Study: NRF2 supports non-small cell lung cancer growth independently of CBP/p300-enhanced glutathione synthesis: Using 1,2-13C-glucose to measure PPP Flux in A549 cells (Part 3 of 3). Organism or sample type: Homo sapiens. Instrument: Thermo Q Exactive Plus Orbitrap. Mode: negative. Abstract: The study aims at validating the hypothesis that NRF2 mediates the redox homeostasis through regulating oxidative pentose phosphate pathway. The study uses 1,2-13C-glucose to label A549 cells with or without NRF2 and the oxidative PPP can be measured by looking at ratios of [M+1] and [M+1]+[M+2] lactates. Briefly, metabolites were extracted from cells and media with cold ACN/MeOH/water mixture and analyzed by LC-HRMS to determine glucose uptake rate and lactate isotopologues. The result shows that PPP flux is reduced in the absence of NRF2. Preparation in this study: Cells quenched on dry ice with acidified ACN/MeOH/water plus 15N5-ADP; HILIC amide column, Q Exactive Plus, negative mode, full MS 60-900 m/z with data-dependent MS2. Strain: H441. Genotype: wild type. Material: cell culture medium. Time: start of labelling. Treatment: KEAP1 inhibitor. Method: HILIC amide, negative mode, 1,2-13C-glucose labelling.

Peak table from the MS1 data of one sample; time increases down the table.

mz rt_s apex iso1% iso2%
248.944 136 7.9e4 - -
286.912 136 3.1e5 - -
258.046 136 1.5e5 - -
95.980 136 1.0e5 - -
196.852 136 8.1e4 - -
98.023 137 7.0e5 - -
194.855 137 9.8e4 - -
60.001 137 8.8e4 - -
248.952 137 1.3e5 - -
140.985 137 3.0e5 - -
346.260 137 7.8e4 - -
392.846 138 1.1e5 - -
240.036 138 7.4e4 - -
351.221 138 8.3e4 - -
129.990 138 1.2e5 - -
101.034 138 1.1e5 - -
253.074 138 1.0e5 - -
98.023 139 7.2e5 - -
383.881 139 2.7e5 - -
192.883 139 1.2e5 - -
251.059 139 7.5e4 - -
381.881 139 2.7e5 - -
349.251 139 1.7e5 - -
294.982 140 8.0e4 - -
248.846 140 4.1e5 - -
116.933 140 2.2e5 - -
279.039 140 1.7e5 - -
123.055 140 2.6e5 - -
87.007 140 1.8e5 - -
91.029 140 5.4e5 - -
306.058 140 1.5e5 - -
61.971 140 1.2e5 - -
144.065 141 7.1e4 - -
327.057 142 1.1e5 - -
122.035 142 8.0e4 - -
116.933 142 2.3e5 - -
330.032 142 4.1e5 - -
249.100 142 3.7e5 - -
112.050 143 4.4e5 - -
130.991 143 9.8e5 - -
